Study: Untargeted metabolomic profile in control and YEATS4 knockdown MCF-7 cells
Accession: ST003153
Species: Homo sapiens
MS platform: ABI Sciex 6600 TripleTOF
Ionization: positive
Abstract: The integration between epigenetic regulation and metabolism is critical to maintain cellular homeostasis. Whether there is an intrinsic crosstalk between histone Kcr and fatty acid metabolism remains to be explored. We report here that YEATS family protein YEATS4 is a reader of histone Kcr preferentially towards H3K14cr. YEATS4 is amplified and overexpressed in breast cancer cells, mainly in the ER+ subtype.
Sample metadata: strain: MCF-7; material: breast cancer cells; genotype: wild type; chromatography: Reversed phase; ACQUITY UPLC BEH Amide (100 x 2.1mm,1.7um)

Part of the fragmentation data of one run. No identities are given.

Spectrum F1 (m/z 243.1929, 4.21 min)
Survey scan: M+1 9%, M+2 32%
# m/e	Int.
60.0827	3.6
104.1093	100.0

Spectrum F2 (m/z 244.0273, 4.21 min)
# m/e	Int.
60.0827	5.2
83.0014	2.5
101.0096	4.0
104.1108	100.0
105.1127	58.2
124.0263	2.5

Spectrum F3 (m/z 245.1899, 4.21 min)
# m/e	Int.
60.0816	4.8
104.1108	100.0

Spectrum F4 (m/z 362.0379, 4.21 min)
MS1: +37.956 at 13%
# m/e	Int.
56.9672	10.9
60.0805	7.3
98.9817	10.9
104.1079	100.0
130.9151	3.6
132.1045	7.3
132.8939	3.6
139.8553	3.6
143.0023	3.6
152.1401	3.6
153.0219	3.6
154.9368	7.3
156.8564	3.6
158.9863	3.6
170.0564	14.5
171.0548	14.5
172.9588	7.3
190.0183	7.3
198.9589	7.3
214.9583	30.7
223.9664	3.6
230.0732	7.3
231.0868	7.3
241.9971	3.6
246.0652	3.6
250.0027	3.6
252.0646	3.6
253.0048	3.6
260.9800	7.3
270.9727	14.5
271.2295	7.3
302.1625	29.2
304.1665	7.3
306.8440	7.3
320.1710	7.3
321.1626	7.3

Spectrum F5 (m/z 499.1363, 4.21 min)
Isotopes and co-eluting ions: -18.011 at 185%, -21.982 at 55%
# m/e	Int.
123.8839	25.0
124.9231	25.0
125.8390	25.0
146.0468	25.0
164.8914	25.0
168.8271	25.0
172.0654	25.0
172.1889	25.0
175.7964	25.0
194.1064	25.0
196.9519	25.0
246.9699	25.0
251.9173	25.0
257.9827	25.0
258.7847	25.0
271.2133	25.0
274.0489	25.0
277.6950	25.0
279.1677	25.0
282.9421	25.0
291.8836	25.0
350.0373	25.0
350.9582	25.0
351.7353	25.0
357.1194	50.0
361.4107	25.0
365.1743	25.0
367.2478	50.0
368.1398	50.0
372.9661	25.0
373.1669	25.0
374.9799	25.0
381.0924	25.0
427.4984	25.0
481.1212	100.0
499.1382	50.0

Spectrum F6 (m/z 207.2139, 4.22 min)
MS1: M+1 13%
# m/e	Int.
60.0827	4.0
104.1108	100.0

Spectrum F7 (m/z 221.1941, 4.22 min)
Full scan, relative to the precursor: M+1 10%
# m/e	Int.
60.0816	3.6
104.1108	100.0

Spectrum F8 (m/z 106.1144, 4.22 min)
# m/e	Int.
41.0379	9.0
44.0514	52.5
45.0599	31.5
46.0635	31.5
47.0415	42.0
48.9940	9.0
49.9767	9.0
54.9895	9.0
56.9683	21.0
58.0683	90.5
59.0728	31.5
60.0816	100.0
61.0869	42.0
61.9069	9.0
62.0906	42.0
64.8899	9.0
65.0395	10.5
66.0361	9.0
66.9897	9.0
68.0556	9.0
71.9579	10.5
73.9276	9.0
78.0335	9.0
79.8929	9.0
80.9693	9.0
84.0663	9.0
88.0225	9.0
91.0584	10.5
93.0188	9.0
93.1205	9.0
98.1154	9.0
99.9405	9.0
106.1180	42.0

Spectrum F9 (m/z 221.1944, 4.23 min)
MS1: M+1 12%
# m/e	Int.
60.0816	3.5
104.1109	100.0

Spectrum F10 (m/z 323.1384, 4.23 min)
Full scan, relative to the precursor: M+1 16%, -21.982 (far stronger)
# m/e	Int.
60.0816	3.7
98.9762	2.6
104.1109	100.0
240.9883	2.4

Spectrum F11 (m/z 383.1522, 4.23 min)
# m/e	Int.
62.0607	9.4
67.0184	9.4
77.1101	9.4
79.0723	9.4
86.1002	28.1
104.1066	9.4
120.0828	18.7
132.1030	9.4
153.0290	9.4
166.0902	18.7
170.0620	18.7
187.0545	18.7
187.9474	9.4
188.0688	9.4
196.0557	9.4
224.0150	9.4
251.9911	28.1
252.7837	8.0
254.0478	9.4
255.9396	8.0
256.2747	8.0
270.0575	60.8
279.2313	9.4
279.9175	9.4
284.1279	9.4
288.0572	9.4
301.1571	58.1
311.7057	9.4
319.1737	9.4
323.1455	100.0
326.0852	9.4
328.0626	9.4
341.1574	18.7
342.1419	9.4
358.0099	9.4
371.0662	9.4

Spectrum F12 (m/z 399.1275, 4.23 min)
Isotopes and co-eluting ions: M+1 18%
# m/e	Int.
64.9907	3.0
98.9175	3.0
102.8499	3.0
154.9106	3.0
170.0547	3.0
184.9347	3.0
187.0468	6.0
200.9443	3.0
226.0811	6.0
228.0293	3.0
243.1530	3.0
244.0194	3.0
250.0984	3.0
251.9911	3.0
256.1038	3.0
256.9794	3.0
265.0989	6.0
267.0773	3.0
268.0382	6.0
270.0552	3.0
282.2170	3.0
283.1409	3.0
285.0881	3.0
286.0357	40.4
287.1349	3.0
295.0521	3.0
296.1249	3.0
301.1546	6.0
304.0540	3.0
304.1594	3.0
312.1426	3.0
313.1415	9.0
314.0798	3.0
323.1379	6.0
342.0562	9.0
399.1286	100.0

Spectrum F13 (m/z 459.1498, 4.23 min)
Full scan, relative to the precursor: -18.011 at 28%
# m/e	Int.
64.9545	5.8
117.8967	5.8
124.9531	5.8
168.8016	5.8
197.0152	5.8
214.9667	11.6
256.9861	5.8
271.0400	5.0
271.9639	5.0
273.2471	5.0
277.3136	5.0
284.0687	5.0
286.0571	11.6
292.2561	5.8
294.0970	5.8
308.1011	5.8
320.1914	5.0
328.0550	5.8
328.9643	5.0
329.7141	5.0
331.8100	5.0
333.0092	5.8
333.2272	5.0
333.8945	5.0
334.7477	5.0
334.9534	5.0
335.9882	5.0
336.2561	5.0
337.1484	5.0
342.0587	5.8
358.0551	5.8
381.0790	5.8
383.1449	5.8
399.1314	100.0
401.0992	5.8
417.1278	11.6

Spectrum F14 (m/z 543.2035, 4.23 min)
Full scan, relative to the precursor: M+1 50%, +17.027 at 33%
# m/e	Int.
159.9359	6.6
172.8906	6.6
175.8207	6.6
176.0724	6.6
189.1129	6.6
230.9076	13.2
248.2261	6.6
249.3078	6.6
256.9321	6.6
257.1619	6.6
267.0727	13.2
303.7258	6.6
308.0394	13.2
311.0709	6.6
329.1428	6.6
344.9526	6.6
352.3341	6.6
352.9596	6.6
353.1946	6.6
357.1091	13.2
364.1199	6.6
368.1428	6.6
376.7976	6.6
382.1085	6.6
393.2487	6.6
394.0266	6.6
399.1230	19.8
411.1590	13.2
412.1399	19.8
439.1242	6.6
442.1746	6.6
443.6712	6.6
444.5004	13.2
452.8624	13.2
477.6753	13.2
543.1986	100.0

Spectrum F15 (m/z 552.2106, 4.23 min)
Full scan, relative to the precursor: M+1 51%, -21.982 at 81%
# m/e	Int.
71.0536	4.4
131.8850	2.2
132.1046	2.2
132.9362	2.2
138.9180	2.2
139.9951	2.2
155.8847	2.2
167.1096	2.2
168.1978	2.2
212.1592	2.2
223.0904	2.2
225.1228	2.2
267.3116	2.2
267.8151	2.2
282.1132	2.2
293.2516	2.2
307.8396	2.2
317.7091	2.2
323.1379	4.4
348.4040	2.2
349.2650	2.2
389.1515	2.2
389.3927	2.2
394.3307	2.2
396.0629	2.2
399.1174	4.4
400.0950	2.2
406.1418	2.2
406.7879	4.4
421.0607	4.4
470.2040	16.9
487.1887	4.4
492.1864	4.4
544.2145	4.4
550.5142	4.4
552.2170	100.0

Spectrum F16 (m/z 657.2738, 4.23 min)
# m/e	Int.
127.9859	6.5
176.0686	9.7
177.7959	3.2
187.1025	3.2
195.9967	3.2
210.0580	3.2
243.7977	3.2
246.2241	3.2
246.7713	3.2
248.2018	6.5
250.1651	3.2
256.2860	3.2
260.9303	3.2
261.2868	3.2
263.1871	3.2
271.9037	3.2
279.3464	3.2
281.2075	3.2
293.0952	3.2
334.3210	3.2
337.7912	3.2
344.7099	3.2
353.3108	3.2
354.7467	3.2
355.1783	3.2
357.1330	3.2
358.9599	3.2
381.3342	6.5
404.8570	6.5
413.2219	6.5
461.2480	6.5
470.2040	6.5
552.2236	6.5
578.0541	6.5
637.2808	6.5
657.2673	100.0

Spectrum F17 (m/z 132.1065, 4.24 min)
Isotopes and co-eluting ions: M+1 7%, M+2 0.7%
# m/e	Int.
41.0406	65.1
42.0360	2.3
43.0572	3.7
44.0514	100.0
45.0353	3.2
56.0513	9.9
57.0596	17.3
58.0672	5.8
69.0727	89.4
86.1002	89.4

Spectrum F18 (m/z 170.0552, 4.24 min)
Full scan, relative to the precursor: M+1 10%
# m/e	Int.
41.0397	9.1
44.0496	7.0
55.0583	2.3
56.0513	11.2
57.0596	10.0
58.0661	4.8
69.0727	85.0
70.0678	2.3
86.1002	100.0
93.0595	2.3

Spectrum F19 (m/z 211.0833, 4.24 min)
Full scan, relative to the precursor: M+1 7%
# m/e	Int.
40.9704	3.4
54.9895	6.7
55.9577	3.4
56.9652	100.0
65.8957	3.4
66.9828	3.4
67.9814	6.7
68.9617	3.4
71.9687	3.4
72.9592	6.7
81.0072	3.4
81.9981	6.7
82.9874	6.7
83.9761	18.9
84.9629	10.1
93.9973	3.4
94.9836	6.7
97.9999	3.4
98.9762	3.4
100.9970	6.7
106.0007	6.7
108.0157	13.4
108.9965	6.7
109.9980	3.4
111.0218	3.4
112.9806	6.7
113.9836	3.4
118.0143	3.4
120.0181	6.7
122.0311	6.7
123.0173	3.4
124.0498	13.4
128.9911	3.4
135.0575	3.4
144.9688	6.7
170.0565	10.1

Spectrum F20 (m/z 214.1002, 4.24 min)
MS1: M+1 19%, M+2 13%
# m/e	Int.
41.0388	20.4
42.0333	6.8
44.0496	20.4
54.9478	6.8
56.9673	13.6
69.0715	40.8
77.8709	6.8
79.9658	6.8
82.9989	100.0
86.0963	50.8
87.0010	6.8
87.9408	6.8
97.0658	13.6
100.0290	13.6
101.0125	34.0
108.0186	6.8
111.0055	45.0
112.0102	6.8
112.8895	6.8
120.0658	6.8
124.1031	6.8
135.0363	6.8
136.0245	5.8
136.9834	5.8
138.0464	5.8
139.0190	5.8
140.1165	5.8
141.0463	5.8
152.0362	13.6
154.0373	6.8
163.9005	6.8
164.0408	6.8
168.0921	34.0
179.0537	6.8
186.0947	6.8
211.0021	6.8

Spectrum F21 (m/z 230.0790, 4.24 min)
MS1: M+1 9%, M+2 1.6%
# m/e	Int.
54.9864	5.6
56.9662	9.1
71.9532	3.4
83.9761	4.8
98.9776	100.0
108.0157	2.1
153.0255	3.3

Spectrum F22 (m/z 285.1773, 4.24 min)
# m/e	Int.
56.9673	16.3
86.0976	43.3
97.0686	5.4
98.9776	100.0
104.1080	5.4
107.9061	5.4
109.9641	5.4
110.0790	5.4
111.0144	5.4
115.8653	5.4
123.0844	10.9
124.0483	5.4
136.0376	5.4
137.0525	5.4
138.9942	5.4
140.0466	10.9
140.9228	10.9
142.0210	5.4
152.0622	16.3
153.0621	65.1
154.0844	16.3
161.0486	5.4
163.0093	5.4
164.0678	5.4
165.0486	10.9
170.0547	62.5
171.1910	5.4
172.0822	5.4
179.0612	10.9
198.0443	5.4
201.1655	5.4
217.1336	5.4
239.1679	16.3
260.0955	10.9
267.1715	10.9
274.0189	10.9

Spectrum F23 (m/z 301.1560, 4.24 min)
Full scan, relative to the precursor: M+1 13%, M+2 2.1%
# m/e	Int.
56.9652	20.2
72.9604	9.4
83.9787	9.5
86.0976	10.2
93.9973	4.0
108.0157	2.7
124.0483	5.5
132.1046	2.3
140.0416	11.5
152.0483	2.5
153.0255	15.6
170.0547	100.0
179.0593	5.5
188.0668	9.3
284.1255	3.9
301.1571	2.9

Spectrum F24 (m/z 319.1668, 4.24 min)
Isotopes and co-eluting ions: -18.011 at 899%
# m/e	Int.
56.9662	14.4
72.9616	7.2
83.9735	7.2
86.0976	18.0
124.0483	3.6
125.0301	3.6
126.9752	3.6
128.9943	3.6
129.9442	3.6
132.1078	3.6
138.9958	7.2
140.0416	18.0
140.9845	3.6
142.0244	7.2
142.8630	3.6
144.0329	10.8
152.0466	3.6
153.0308	14.4
170.0565	100.0
171.0623	7.2
177.9309	3.6
178.1259	3.6
179.0593	7.2
182.0051	3.6
187.0006	7.2
188.0630	22.1
189.0472	7.2
193.7836	7.2
201.0758	3.6
202.0874	3.6
206.0525	3.6
217.0404	10.8
217.9980	7.2
219.0721	10.8
221.0234	14.4
301.1619	7.2

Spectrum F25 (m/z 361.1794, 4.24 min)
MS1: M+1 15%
# m/e	Int.
56.9662	5.9
71.9532	2.2
72.9592	4.5
81.9994	2.2
83.9787	5.6
86.1002	3.4
98.9790	58.6
108.0142	2.2
116.0061	4.5
124.0467	4.5
140.0400	4.5
142.0562	2.2
152.0431	4.5
153.0255	25.6
170.0529	100.0
171.0384	3.4
184.0699	2.2
185.0666	2.2
187.0852	5.6
188.0630	16.1
189.0472	2.2
206.0787	2.2
212.0650	2.2
213.0526	5.6
230.0776	79.9
240.9992	2.2
244.0919	2.2
248.0889	3.4
255.1533	4.5
283.1527	3.4
284.1350	7.3
301.1546	98.6
302.1358	3.4
319.1687	10.9
320.1335	23.9
329.1326	4.5

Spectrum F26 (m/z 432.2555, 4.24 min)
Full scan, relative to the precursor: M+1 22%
# m/e	Int.
41.9240	2.2
86.1015	3.3
98.9762	3.3
132.1062	5.4
153.0273	5.4
170.0547	20.1
188.0649	4.3
213.0526	2.2
230.0776	7.1
252.0625	2.2
283.1480	7.1
284.1303	4.3
301.1546	100.0
312.0681	3.3
319.1612	12.2
320.1310	3.3
329.1479	2.2
330.7664	2.2
337.1303	2.2

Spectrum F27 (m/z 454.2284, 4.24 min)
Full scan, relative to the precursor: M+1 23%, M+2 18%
# m/e	Int.
52.9239	3.6
62.0574	3.1
86.1015	3.6
97.1226	3.6
118.0906	3.6
140.0948	3.6
154.0861	7.1
170.0547	7.1
188.0649	3.6
204.0441	3.6
205.8004	3.6
256.0295	3.6
295.2211	3.6
296.1152	3.6
301.1546	34.2
303.0037	3.6
308.9947	3.6
312.0755	3.6
319.1787	10.7
323.0040	3.6
323.1354	14.2
333.9870	3.6
337.1226	7.1
341.1315	10.7
352.3552	3.1
359.1357	3.6
394.7299	3.6
396.1440	3.6
397.6868	3.6
398.1746	3.6
413.1276	3.6
415.3329	7.1
418.1503	3.6
420.2018	3.6
450.8191	3.6
454.2242	100.0

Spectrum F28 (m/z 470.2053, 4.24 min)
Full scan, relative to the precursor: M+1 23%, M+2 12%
# m/e	Int.
103.0467	0.9
318.9854	0.9
328.0448	0.9
339.1228	1.4
341.1159	0.9
357.1197	5.2
358.1296	0.9
379.7441	0.9
413.6620	1.4
419.9426	0.9
429.1304	0.9
454.2362	0.9
454.7245	0.9
470.2040	100.0

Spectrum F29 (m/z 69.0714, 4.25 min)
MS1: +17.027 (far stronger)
# m/e	Int.
40.8742	25.0
41.0405	100.0
42.0114	21.4
43.6011	25.0
43.9899	21.4
45.0693	21.4
46.0301	21.4
47.9305	21.4
48.9536	21.4
50.0184	21.4
51.8842	25.0
52.1528	25.0
53.0282	21.4
54.9093	21.4
55.9030	21.4
56.6040	25.0
56.9206	21.4
57.5447	21.4
58.0393	21.4
58.5963	21.4
59.7455	21.4
60.1241	21.4
60.3455	21.4
60.5159	21.4
60.7490	21.4
61.0616	21.4
61.1825	21.4
61.3838	21.4
61.6263	21.4
62.0230	25.0
64.7892	25.0
66.0909	21.4

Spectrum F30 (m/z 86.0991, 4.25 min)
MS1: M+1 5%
# m/e	Int.
41.0387	42.2
42.0351	53.9
43.0544	6.1
44.0505	100.0
56.0502	94.8
57.0574	62.7
58.0661	2.8
69.0726	3.1
70.0654	25.5
71.0760	3.9
86.0962	2.2

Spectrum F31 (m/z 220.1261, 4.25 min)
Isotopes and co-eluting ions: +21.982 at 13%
# m/e	Int.
41.0396	10.7
43.0184	32.0
45.0325	6.8
55.0562	2.6
57.0723	20.8
59.0501	20.1
67.0552	23.3
69.0714	15.7
70.0302	24.9
72.0473	65.4
73.0300	10.3
74.0242	7.4
79.0572	2.0
81.0679	2.0
83.0513	4.2
85.0665	47.9
86.0988	4.3
87.0809	2.6
90.0567	100.0
95.0507	19.3
96.0838	14.5
98.0263	72.8
100.0402	4.6
103.0780	16.5
112.0785	3.5
113.0611	12.7
116.0363	8.1
124.0795	63.1
142.0929	15.5
160.1011	2.0
184.1003	5.8
202.1153	7.6

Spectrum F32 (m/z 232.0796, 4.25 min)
# m/e	Int.
55.0541	9.4
55.9220	9.4
56.9672	9.4
57.0712	18.9
67.0552	9.4
69.0738	9.4
70.0302	47.2
72.0473	37.7
73.0312	18.9
81.0616	9.4
84.0855	9.4
85.0315	100.0
86.0988	18.9
90.0554	57.5
95.0507	28.3
96.0811	9.4
98.0263	47.2
98.9859	18.9
99.9826	18.9
100.9771	9.4
103.0823	9.4
113.0597	18.9
124.0857	47.2
126.0235	9.4
130.0867	9.4
142.0913	18.9
153.8122	8.1
156.1128	9.4
157.8931	8.1
160.0406	8.1
161.0735	8.1
172.0618	9.4
174.1271	9.4
175.1801	9.4
202.0473	9.4
203.9556	9.4

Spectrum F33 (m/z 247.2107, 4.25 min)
# m/e	Int.
60.0805	5.4
104.1079	100.0
118.0905	2.2
144.0327	2.2
199.9910	2.2

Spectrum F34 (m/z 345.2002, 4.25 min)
# m/e	Int.
82.9976	10.3
86.0975	28.6
98.9859	6.9
100.0261	10.3
101.0068	6.9
104.1108	10.3
111.0039	6.9
126.9925	6.9
132.1045	6.9
140.0565	3.4
140.9177	3.4
149.0273	3.4
150.8186	3.4
151.0569	3.4
153.0793	10.3
154.0755	13.7
155.0330	3.4
155.9987	3.4
161.9343	3.4
168.0974	13.7
170.0564	6.9
172.0599	6.9
173.0734	10.3
177.0265	6.9
196.0890	6.9
197.0802	6.9
214.0979	100.0
221.1612	6.9
222.1404	6.9
239.1656	13.7
267.1644	23.4
268.1461	10.3
285.1733	88.5
303.1943	6.9
304.1764	17.2
325.0580	6.9

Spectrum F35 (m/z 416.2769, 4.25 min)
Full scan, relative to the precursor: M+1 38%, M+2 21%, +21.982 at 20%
# m/e	Int.
71.0891	4.7
82.9348	2.3
85.1054	2.3
86.1001	7.0
111.0439	4.7
122.8318	2.3
129.0565	9.3
132.1061	4.7
140.0715	2.3
154.0790	4.7
165.0466	2.3
168.0993	2.3
171.0990	2.3
172.0912	2.3
173.0476	2.3
178.2233	2.3
197.1196	2.3
199.8817	2.3
206.0947	2.3
214.0999	7.0
216.0414	2.3
222.1383	2.3
228.0928	2.3
237.1637	2.3
239.1721	4.7
242.3011	2.3
257.1797	4.7
267.1690	19.3
285.1733	100.0
296.0207	4.7
303.1918	15.8
304.1788	4.7
308.0244	4.7
320.1308	7.0
356.0605	4.7
362.1031	4.7

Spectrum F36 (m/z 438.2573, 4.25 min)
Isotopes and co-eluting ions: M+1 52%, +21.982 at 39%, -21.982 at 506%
# m/e	Int.
44.9194	8.8
50.0273	8.8
86.9027	8.8
110.0052	8.8
110.9906	8.8
132.1077	8.8
174.9979	8.8
238.0671	8.8
251.1840	8.8
258.0730	35.4
273.1238	8.8
285.1757	51.8
287.1442	8.8
293.8268	7.6
295.2475	7.6
298.0820	7.6
301.0934	7.6
301.3325	7.6
303.0230	7.6
303.2065	8.8
304.1568	7.6
306.9647	7.6
307.1568	100.0
310.9120	7.6
314.1020	8.8
318.1023	17.7
322.1279	8.8
323.7974	8.8
325.1644	17.7
339.1096	8.8
344.8792	8.8
356.0579	8.8
378.1270	8.8
396.0319	8.8
399.8446	8.8
423.0699	8.8

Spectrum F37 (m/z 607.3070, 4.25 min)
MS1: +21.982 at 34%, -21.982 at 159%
# m/e	Int.
60.0043	12.3
104.1050	12.3
132.1061	12.3
149.1783	12.3
191.0659	12.3
226.1824	12.3
237.9543	12.3
248.2702	12.3
258.0685	24.6
296.8022	12.3
307.1519	12.3
359.1194	12.3
370.7384	12.3
377.8839	12.3
380.8675	12.3
415.1551	12.3
427.1207	24.6
429.3252	12.3
443.0731	12.3
458.2042	10.6
459.1252	10.6
460.1315	10.6
460.6803	10.6
461.0394	10.6
463.0120	10.6
474.1828	12.3
476.1250	12.3
510.6040	12.3
529.2988	12.3
541.6860	12.3
542.2029	12.3
547.2411	12.3
576.7367	12.3
587.2434	12.3
589.2033	12.3
607.3043	100.0

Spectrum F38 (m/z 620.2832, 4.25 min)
# m/e	Int.
41.9149	25.0
79.0472	25.0
104.1122	25.0
140.0798	25.0
195.1436	25.0
220.8123	25.0
310.1814	25.0
317.2481	25.0
319.7839	25.0
347.9920	25.0
349.8138	25.0
386.0827	25.0
402.0875	21.4
405.1792	21.4
416.9008	25.0
419.8098	25.0
427.9053	25.0
463.2418	21.4
464.1739	21.4
468.2644	25.0
472.1774	25.0
476.2293	25.0
478.3355	25.0
486.2582	25.0
488.2281	25.0
489.0016	50.0
489.2067	100.0
525.2070	25.0
560.2443	25.0
565.9403	25.0
586.7395	25.0
588.4224	25.0
589.2136	25.0
590.7394	50.0
600.0634	25.0
607.3286	50.0

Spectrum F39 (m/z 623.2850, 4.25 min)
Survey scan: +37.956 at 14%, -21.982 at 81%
# m/e	Int.
140.0764	4.9
143.1385	4.9
160.0904	4.9
220.0194	4.9
235.8065	4.9
314.7075	4.9
326.9713	4.9
333.1551	4.9
360.4229	4.9
412.2052	4.2
413.6874	4.2
424.9162	4.9
426.1396	4.9
429.7475	4.9
436.4627	4.9
441.4712	4.9
474.4675	4.9
476.3244	4.9
487.2349	4.9
487.3993	4.9
489.2098	4.9
492.6850	9.9
501.7509	4.9
517.1061	4.9
538.0419	4.9
541.2020	9.9
555.0406	4.9
560.1978	4.9
562.2286	4.9
589.5718	4.9
593.1465	4.9
593.3622	4.9
593.7594	4.9
597.3640	4.9
620.7779	9.9
623.2875	100.0

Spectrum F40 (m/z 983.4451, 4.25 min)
# m/e	Int.
57.0022	18.5
118.1165	18.5
119.1282	18.5
158.9987	18.5
187.9241	18.5
190.9668	18.5
253.1032	18.5
259.8778	18.5
271.0027	37.0
293.0685	18.5
295.7717	18.5
326.3286	18.5
419.8271	18.5
475.7112	18.5
492.1267	18.5
492.6912	18.5
508.1141	18.5
541.1432	18.5
548.9059	18.5
559.7288	18.5
576.9291	18.5
594.3622	18.5
600.8555	18.5
621.2752	18.5
623.2910	74.0
625.0887	18.5
629.3229	18.5
630.8821	18.5
632.3974	18.5
638.1250	18.5
656.4167	18.5
746.5288	18.5
818.1423	18.5
818.7735	18.5
852.2571	18.5
983.4520	100.0
